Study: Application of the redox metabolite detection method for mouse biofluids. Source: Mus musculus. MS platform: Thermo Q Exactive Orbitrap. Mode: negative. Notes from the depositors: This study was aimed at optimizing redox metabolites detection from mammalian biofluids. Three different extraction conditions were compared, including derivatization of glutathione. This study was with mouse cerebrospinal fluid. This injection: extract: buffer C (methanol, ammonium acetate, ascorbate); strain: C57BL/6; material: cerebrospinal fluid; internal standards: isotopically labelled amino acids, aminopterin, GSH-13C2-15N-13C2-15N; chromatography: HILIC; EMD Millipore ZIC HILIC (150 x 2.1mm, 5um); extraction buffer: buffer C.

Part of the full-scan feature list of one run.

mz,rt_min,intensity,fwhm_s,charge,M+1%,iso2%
115.021,5.71,5.2e4,47,-,-,-
86.025,5.71,2.5e4,42,-,-,-
89.022,5.73,1.4e5,14,-,-,-
204.971,5.73,4.9e4,21,-,-,-
201.113,5.73,2.5e4,15,-,-,-
270.943,5.73,2.4e4,5,-,-,-
288.053,5.76,6.7e4,25,-,-,-
224.083,5.76,3.3e4,12,-,-,-
112.999,5.76,2.2e4,23,-,-,-
192.998,5.78,3.3e4,44,-,-,-
142.999,5.81,2.2e5,9,-,-,-
195.041,5.81,2.9e4,24,-,-,-
127.004,5.83,3.4e4,6,-,-,-
189.046,5.83,2.6e4,18,-,-,-
182.989,5.86,5.1e4,63,-,-,-
289.056,5.86,3.1e4,19,-,-,-
261.042,5.88,2.6e4,24,-,-,-
156.030,5.88,4.1e4,60,-,-,-
194.082,5.88,3.2e4,65,-,-,-
171.041,5.88,2.4e4,15,-,-,-
166.055,5.91,1.4e5,9,-,-,-
130.993,5.91,3.0e4,38,-,-,-
289.038,5.93,1.9e5,26,1,11,-
268.077,5.93,3.3e4,18,-,-,-
83.014,5.96,1.8e5,14,-,-,-
288.041,5.96,5.2e4,21,-,-,-
187.025,5.96,4.2e4,45,-,-,-
173.001,5.96,2.8e4,6,-,-,-
394.966,5.98,4.3e4,5,1,21,-
129.022,5.98,1.5e5,5,-,-,-
89.027,5.98,1.1e5,6,-,-,-
173.016,5.98,6.9e4,8,-,-,-
229.083,5.98,4.9e4,39,-,-,-
127.004,5.98,4.9e4,9,-,-,-
307.048,5.98,3.2e4,6,-,-,-
223.134,5.98,3.0e4,3,-,-,-
330.969,5.98,2.9e4,24,-,-,-
112.004,5.98,2.5e4,6,-,-,-
441.090,5.98,2.2e4,9,-,-,-
193.009,6.01,4.2e4,53,-,-,-
199.134,6.01,2.7e4,33,-,-,-
159.103,6.01,2.5e4,6,-,-,-
155.047,6.01,2.4e4,20,-,-,-
221.155,6.01,2.3e4,8,-,-,-
160.025,6.03,3.7e4,53,-,-,-
163.062,6.03,2.8e4,6,-,-,-
135.030,6.06,2.6e5,59,-,-,-
177.041,6.06,1.7e5,48,-,-,-
189.004,6.06,1.2e5,45,-,-,-
100.012,6.06,4.0e4,26,-,-,-
199.012,6.06,3.7e4,36,-,-,-
74.025,6.06,2.3e4,6,-,-,-
228.994,6.08,1.5e5,27,-,-,-
200.020,6.08,8.3e4,89,-,-,-
216.015,6.08,7.9e4,36,-,-,-
503.196,6.08,3.6e4,18,1,43,-
192.040,6.08,3.1e4,42,-,-,-
125.900,6.08,2.4e4,17,-,-,-
123.008,6.08,2.2e4,14,-,-,-
370.962,6.08,2.2e4,8,-,-,-
401.058,6.11,8.9e4,23,1,20,-
127.004,6.11,7.2e4,9,-,-,-
266.151,6.11,3.8e4,18,-,-,-
183.987,6.11,3.7e4,29,-,-,-
354.961,6.11,3.0e4,25,-,-,-
155.072,6.11,2.8e4,17,-,-,-
392.048,6.11,2.8e4,24,-,-,-
83.014,6.13,2.2e5,27,-,-,-
151.001,6.13,4.7e4,27,-,-,-
253.032,6.13,4.2e4,8,-,-,-
146.018,6.13,3.7e4,27,-,-,-
388.022,6.13,2.4e4,9,-,-,-
162.041,6.13,2.2e4,8,-,-,-
213.143,6.13,2.2e4,33,-,-,-
364.053,6.16,1.9e5,30,-,-,-
191.039,6.16,1.5e5,57,-,-,-
251.017,6.16,5.3e4,21,-,-,-
173.016,6.16,4.6e4,12,-,-,-
100.004,6.16,3.9e4,42,-,-,-
348.980,6.16,3.6e4,14,-,-,-
386.035,6.16,3.3e4,18,-,-,-
169.124,6.16,2.8e4,9,-,-,-
157.051,6.16,2.3e4,17,-,-,-
256.992,6.16,2.3e4,8,-,-,-
194.991,6.18,1.5e5,42,-,-,-
234.034,6.18,1.1e5,28,-,-,-
457.175,6.18,4.7e4,8,-,-,-
373.023,6.18,4.2e4,19,-,-,-
122.033,6.18,3.6e4,66,-,-,-
287.005,6.18,3.0e4,15,-,-,-
341.013,6.18,2.9e4,8,-,-,-
228.000,6.18,2.7e4,21,-,-,-
274.978,6.18,2.4e4,22,-,-,-
113.061,6.18,2.3e4,14,-,-,-
517.212,6.20,3.8e4,21,-,-,-
451.012,6.20,3.6e4,24,-,-,-
369.008,6.21,2.0e5,27,1,17,-
387.019,6.21,1.1e5,31,-,-,-
308.987,6.21,7.7e4,23,-,-,-
321.047,6.21,6.1e4,20,-,-,-
281.028,6.21,3.9e4,26,-,-,-
256.020,6.21,3.8e4,31,-,-,-
113.991,6.21,3.1e4,30,-,-,-
136.975,6.21,2.8e4,54,-,-,-
234.158,6.21,2.8e4,9,-,-,-
365.012,6.21,2.7e4,9,-,-,-
176.028,6.21,2.5e4,9,-,-,-
264.997,6.21,2.2e4,11,-,-,-
565.008,6.23,3.4e4,23,-,-,-
325.018,6.23,1.1e5,23,-,-,-
211.023,6.23,4.0e4,27,-,-,-
129.024,6.23,3.8e4,15,-,-,-
116.935,6.23,2.6e4,14,-,-,-
233.007,6.23,2.3e4,23,-,-,-
181.012,6.26,1.0e5,27,-,-,-
255.012,6.26,7.9e4,24,-,-,-
127.004,6.26,6.4e4,8,-,-,-
132.982,6.26,5.3e4,24,-,-,-
207.051,6.26,4.9e4,45,-,-,-
208.986,6.26,2.8e4,32,-,-,-
213.997,6.26,2.3e4,8,-,-,-
80.965,6.26,2.2e4,8,-,-,-
154.999,6.29,4.3e4,47,-,-,-
382.064,6.29,4.1e4,23,-,-,-
272.039,6.29,2.3e4,7,-,-,-
255.000,6.29,2.3e4,15,-,-,-
234.984,6.30,6.6e4,9,-,-,-
356.056,6.30,2.6e4,8,-,-,-
116.035,6.31,2.4e5,100,-,-,-
394.966,6.31,1.2e5,3,1,15,-
141.017,6.31,8.0e4,23,-,-,-
337.042,6.31,6.4e4,23,-,-,-
173.001,6.31,6.2e4,23,-,-,-
298.943,6.31,5.2e4,3,-,-,-
359.024,6.31,2.3e4,5,-,-,-
206.067,6.31,2.2e4,6,-,-,-
163.025,6.34,2.5e5,38,-,-,-
366.040,6.34,2.0e5,25,1,23,-
355.052,6.34,1.5e5,22,-,-,-
155.002,6.34,1.4e5,51,-,-,-
99.007,6.34,6.2e4,44,-,-,-
183.041,6.34,5.6e4,54,-,-,-
159.015,6.34,5.2e4,20,-,-,-
201.026,6.34,4.4e4,18,-,-,-
174.993,6.34,3.6e4,21,-,-,-
270.102,6.34,2.6e4,14,-,-,-
131.072,6.34,2.3e4,14,-,-,-
368.061,6.34,2.2e4,5,-,-,-
175.013,6.36,1.1e5,30,-,-,-
320.063,6.36,6.6e4,6,-,-,-
365.056,6.36,3.7e4,23,-,-,-
195.041,6.36,2.8e4,6,-,-,-
257.987,6.38,6.6e4,23,-,-,-
302.052,6.38,4.9e4,8,-,-,-
201.088,6.39,1.6e5,21,-,-,-
140.036,6.39,1.2e5,48,-,-,-
134.050,6.39,9.3e4,6,-,-,-
171.078,6.39,9.2e4,9,-,-,-
155.010,6.39,7.1e4,8,-,-,-
170.046,6.39,6.8e4,51,-,-,-
173.002,6.39,5.3e4,17,-,-,-
256.047,6.39,4.7e4,17,-,-,-
169.018,6.39,4.6e4,9,-,-,-
258.062,6.39,4.3e4,14,-,-,-
269.078,6.39,4.1e4,6,-,-,-
201.114,6.39,3.5e4,12,-,-,-
139.052,6.39,3.3e4,18,-,-,-
257.078,6.39,2.5e4,8,-,-,-
346.042,6.39,2.4e4,8,-,-,-
335.063,6.39,2.4e4,6,-,-,-
469.072,6.39,2.4e4,5,-,-,-
287.041,6.39,2.4e4,9,-,-,-
133.041,6.39,2.2e4,6,-,-,-
325.042,6.39,2.2e4,3,-,-,-
224.083,6.39,2.2e4,5,-,-,-
273.073,6.41,1.8e5,9,-,-,-
465.101,6.41,6.8e4,6,1,21,-
275.041,6.41,4.1e4,9,-,-,-
349.090,6.41,3.6e4,8,-,-,-
317.052,6.41,2.8e4,6,-,-,-
323.063,6.41,2.6e4,10,-,-,-
203.020,6.41,2.6e5,6,-,-,-
154.058,6.41,2.1e5,12,-,-,-
151.052,6.41,2.0e5,9,-,-,-
144.031,6.41,1.9e5,9,-,-,-
146.046,6.41,1.7e5,8,-,-,-
187.073,6.41,1.7e5,8,-,-,-
109.041,6.41,1.1e5,11,-,-,-
126.020,6.41,9.6e4,11,-,-,-
127.004,6.41,9.1e4,9,-,-,-
148.044,6.41,9.1e4,11,-,-,-
133.014,6.41,8.2e4,30,-,-,-
183.078,6.41,7.5e4,12,-,-,-
203.083,6.41,6.4e4,24,-,-,-
271.058,6.41,5.9e4,7,-,-,-
169.062,6.41,5.9e4,8,-,-,-
376.101,6.41,5.8e4,10,-,-,-
201.005,6.41,5.4e4,6,-,-,-
157.015,6.41,4.1e4,6,-,-,-
139.999,6.41,4.0e4,6,-,-,-
303.037,6.41,4.0e4,9,-,-,-
336.058,6.41,3.8e4,6,-,-,-
219.015,6.41,3.5e4,6,-,-,-
159.030,6.41,2.9e4,8,-,-,-
285.026,6.41,2.9e4,5,-,-,-
192.034,6.41,2.8e4,8,-,-,-
112.999,6.41,2.8e4,9,-,-,-
154.051,6.41,2.6e4,9,-,-,-
181.062,6.41,2.4e4,15,-,-,-
207.139,6.41,2.4e4,12,-,-,-
487.082,6.41,2.3e4,6,-,-,-
246.063,6.41,2.3e4,11,-,-,-
142.051,6.41,2.2e4,26,-,-,-
257.031,6.43,2.4e5,8,1,11,-
289.038,6.43,1.4e5,3,-,-,-
281.016,6.43,2.6e4,6,-,-,-
199.025,6.44,2.0e5,11,-,-,-
135.057,6.44,2.0e5,6,-,-,-
273.026,6.44,1.6e5,8,1,12,-
215.020,6.44,8.6e4,8,-,-,-
363.039,6.44,5.3e4,14,-,-,-
425.085,6.44,4.8e4,12,1,24,-
389.054,6.44,4.8e4,8,-,-,-
320.991,6.44,3.7e4,9,-,-,-
164.057,6.44,2.7e4,12,-,-,-
74.025,6.44,2.6e4,9,-,-,-
157.051,6.44,2.5e4,29,-,-,-
299.009,6.44,2.3e4,9,-,-,-
124.996,6.46,2.3e5,6,-,-,-
124.987,6.46,1.3e5,5,-,-,-
124.996,6.46,1.0e5,9,-,-,-
79.957,6.46,5.9e4,6,-,-,-
129.014,6.46,4.6e4,9,-,-,-
124.998,6.46,4.4e4,9,-,-,-
124.041,6.46,4.1e4,30,-,-,-
130.931,6.46,3.6e4,14,-,-,-
326.020,6.46,3.5e4,8,-,-,-
289.057,6.46,3.0e4,12,-,-,-
112.004,6.46,3.0e4,9,-,-,-
246.990,6.46,2.8e4,8,-,-,-
213.150,6.46,2.5e4,18,-,-,-
325.005,6.46,2.3e4,6,-,-,-
315.004,6.48,1.1e5,9,1,16,13
399.073,6.48,3.8e4,8,-,-,-
420.954,6.48,2.6e4,5,-,-,-
83.014,6.49,2.2e5,26,-,-,-
146.046,6.49,2.1e5,9,-,-,-
272.973,6.49,1.7e5,6,-,-,-
339.001,6.49,1.5e5,9,1,10,-
106.981,6.49,1.2e5,9,-,-,-
225.052,6.49,1.1e5,12,-,-,-
327.048,6.49,1.0e5,12,1,15,-
125.991,6.49,1.0e5,9,-,-,-
116.983,6.49,6.8e4,18,-,-,-
277.001,6.49,6.6e4,9,-,-,-
146.974,6.49,5.4e4,9,-,-,-
122.976,6.49,4.4e4,8,-,-,-
172.018,6.49,3.9e4,9,-,-,-
144.958,6.49,3.6e4,8,-,-,-
486.982,6.49,3.3e4,7,-,-,-
224.084,6.49,3.1e4,8,-,-,-
223.135,6.49,2.6e4,5,-,-,-
324.954,6.49,2.5e4,9,-,-,-
93.019,6.49,2.5e4,11,-,-,-
335.030,6.51,5.6e4,9,-,-,-
553.010,6.51,3.6e4,9,-,-,-
124.004,6.51,1.1e5,12,-,-,-
189.041,6.51,9.7e4,18,-,-,-
135.946,6.51,5.1e4,101,-,-,-
539.083,6.51,3.4e4,3,-,-,-
218.995,6.51,3.3e4,9,-,-,-
118.051,6.51,2.6e4,9,-,-,-
137.941,6.51,2.2e4,18,-,-,-
319.015,6.53,5.1e4,8,-,-,-
319.049,6.53,2.9e4,11,-,-,-
394.966,6.54,1.5e5,3,-,-,-
274.057,6.54,9.8e4,22,-,-,-
381.032,6.54,6.4e4,14,1,16,-
150.068,6.54,5.1e4,17,-,-,-
152.083,6.54,4.8e4,17,-,-,-
134.048,6.56,4.8e4,23,-,-,-
189.052,6.56,4.8e4,17,-,-,-
223.083,6.56,4.0e4,11,-,-,-
211.135,6.56,2.5e4,8,-,-,-
413.016,6.56,2.3e4,17,-,-,-
242.079,6.59,1.7e5,15,-,-,-
353.037,6.59,1.1e5,8,1,15,-
249.062,6.59,4.2e4,12,-,-,-
143.036,6.59,3.0e4,32,-,-,-
155.072,6.59,2.8e4,20,-,-,-
169.099,6.59,2.7e4,24,-,-,-
247.046,6.59,2.5e4,14,-,-,-
116.935,6.59,2.5e4,9,-,-,-
346.043,6.59,2.5e4,11,-,-,-
75.009,6.61,2.1e5,6,-,-,-
105.936,6.61,4.2e4,18,-,-,-
192.973,6.61,3.2e4,11,-,-,-
159.067,6.61,2.5e4,27,-,-,-
413.085,6.63,2.0e5,17,1,17,-
372.972,6.66,1.1e5,13,1,15,-
409.044,6.66,2.2e5,3,1,13,-
390.050,6.66,1.2e5,23,-,-,-
298.944,6.66,7.2e4,5,-,-,-
361.023,6.66,7.2e4,11,-,-,-
408.061,6.66,5.4e4,18,-,-,-
155.047,6.66,5.1e4,20,-,-,-
408.048,6.66,4.8e4,3,-,-,-
174.041,6.66,3.9e4,27,-,-,-
302.053,6.66,3.7e4,6,-,-,-
220.148,6.66,3.7e4,15,-,-,-
169.124,6.66,3.4e4,53,-,-,-
149.098,6.66,3.2e4,32,-,-,-
341.100,6.66,2.9e4,18,-,-,-
140.979,6.66,2.7e4,15,-,-,-
222.099,6.66,2.7e4,5,-,-,-
404.046,6.66,2.6e4,9,-,-,-
371.976,6.66,2.6e4,32,-,-,-
353.201,6.66,2.4e4,9,-,-,-
227.129,6.66,2.3e4,12,-,-,-
363.075,6.66,2.2e4,6,-,-,-
324.980,6.66,2.2e4,9,-,-,-
128.997,6.69,1.7e5,24,-,-,-
166.055,6.69,1.7e5,47,-,-,-
129.024,6.69,1.0e5,6,-,-,-
93.019,6.69,3.4e4,6,-,-,-
165.997,6.69,2.8e4,18,-,-,-
133.945,6.69,2.7e4,30,-,-,-
295.996,6.69,2.5e4,6,-,-,-
207.140,6.69,2.4e4,18,-,-,-
359.111,6.69,2.3e4,9,-,-,-
377.085,6.69,2.3e4,24,-,-,-
213.144,6.69,2.2e4,21,-,-,-
76.970,6.71,2.6e5,30,-,-,-
229.036,6.71,6.4e4,12,-,-,-
423.042,6.71,4.1e4,32,-,-,-
150.003,6.71,3.6e4,88,-,-,-
112.041,6.71,3.3e4,29,-,-,-
223.077,6.71,2.9e4,3,-,-,-
127.041,6.74,3.0e4,50,-,-,-
153.093,6.74,2.5e4,15,-,-,-
96.985,6.74,2.4e4,21,-,-,-
383.072,6.74,2.4e4,9,-,-,-
191.012,6.76,2.4e5,9,-,-,-
129.015,6.76,1.7e5,9,-,-,-
129.026,6.76,1.7e5,6,-,-,-
243.063,6.76,1.4e5,18,-,-,-
129.013,6.76,7.3e4,12,-,-,-
275.023,6.76,5.8e4,11,-,-,-
185.008,6.76,4.7e4,14,-,-,-
242.222,6.76,4.5e4,37,-,-,-
421.005,6.76,4.4e4,12,-,-,-
383.023,6.76,4.0e4,8,-,-,-
199.099,6.76,3.1e4,65,-,-,-
230.068,6.76,2.9e4,6,-,-,-
100.013,6.76,2.8e4,39,-,-,-
427.014,6.78,6.2e4,14,1,20,-
213.003,6.79,2.3e5,20,-,-,-
87.045,6.79,1.7e5,313,-,-,-
343.031,6.79,1.7e5,18,1,19,-
71.014,6.79,1.6e5,5,-,-,-
619.044,6.79,1.3e5,11,1,23,-
425.006,6.79,6.1e4,12,-,-,-
151.002,6.79,4.5e4,33,-,-,-
509.005,6.79,4.1e4,9,-,-,-
195.042,6.79,3.5e4,23,-,-,-
502.983,6.79,3.4e4,12,-,-,-
391.008,6.79,3.1e4,9,-,-,-
627.029,6.79,2.6e4,9,-,-,-
111.046,6.79,2.2e4,24,-,-,-
394.968,6.81,2.0e5,5,1,19,9
292.069,6.81,6.6e4,21,-,-,-
257.983,6.81,2.2e4,3,-,-,-
101.061,6.81,1.8e5,45,-,-,-
293.999,6.81,9.0e4,24,1,12,-
281.030,6.81,8.5e4,16,-,-,-
217.017,6.81,7.9e4,21,-,-,-
361.041,6.81,6.1e4,12,-,-,-
252.996,6.81,5.7e4,20,-,-,-
261.007,6.81,3.6e4,6,-,-,-
289.039,6.81,3.6e4,3,-,-,-
229.084,6.81,3.3e4,20,-,-,-
93.020,6.81,3.2e4,12,-,-,-
406.995,6.81,3.1e4,7,-,-,-
130.932,6.81,3.1e4,23,-,-,-
199.135,6.81,3.0e4,20,-,-,-
153.031,6.81,3.0e4,23,-,-,-
251.005,6.81,2.9e4,17,-,-,-
94.993,6.81,2.9e4,20,-,-,-
249.172,6.81,2.8e4,8,-,-,-
161.046,6.81,2.7e4,57,-,-,-
435.000,6.81,2.2e4,6,-,-,-
325.020,6.81,2.2e4,21,-,-,-
304.070,6.84,8.9e4,21,-,-,-
348.981,6.84,3.5e4,30,-,-,-
448.996,6.84,3.1e4,12,-,-,-
365.013,6.84,2.6e4,9,-,-,-
386.058,6.84,2.6e4,6,-,-,-
129.026,6.86,7.4e4,6,-,-,-
313.106,6.86,5.3e4,44,-,-,-
137.941,6.86,2.6e4,35,-,-,-
